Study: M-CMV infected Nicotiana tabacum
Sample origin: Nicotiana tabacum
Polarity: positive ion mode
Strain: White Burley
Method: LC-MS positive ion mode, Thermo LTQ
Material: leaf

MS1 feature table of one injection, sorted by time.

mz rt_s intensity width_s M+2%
926.3 230 2.6e4 1 -
262.2 230 2.4e4 2 -
283.3 230 2.2e4 2 -
811.9 230 1.8e4 3 -
518.0 230 1.6e4 7 -
777.4 230 1.5e4 2 -
539.4 230 1.3e4 5 -
291.3 230 1.3e4 8 -
246.1 230 2.4e4 3 -
143.1 230 2.1e4 36 -
371.2 230 1.7e4 4 -
185.1 230 5.2e4 12 -
149.1 230 4.4e4 3 -
273.2 230 2.3e4 2 -
312.1 230 2.0e4 3 -
376.5 231 2.0e4 6 -
251.2 231 1.8e4 4 -
268.0 231 1.6e4 2 -
377.3 231 6.3e4 2 -
379.2 231 3.6e4 2 -
258.1 231 3.3e4 4 -
383.3 231 2.6e4 2 -
345.3 231 2.5e4 3 -
382.4 231 2.0e4 2 -
361.3 231 2.0e4 3 -
538.5 231 1.7e4 1 -
359.4 231 1.5e4 4 -
384.3 231 1.3e4 6 -
319.1 232 5.8e4 2 -
376.2 232 3.6e4 4 -
259.1 232 3.6e4 2 -
320.2 232 2.3e4 2 -
237.1 232 2.0e4 4 -
266.1 232 1.9e4 4 -
476.3 232 1.4e4 1 -
188.1 232 3.2e4 4 -
231.9 232 2.8e4 4 -
341.2 232 1.5e4 3 -
260.1 232 1.4e4 4 -
388.0 233 6.1e4 2 -
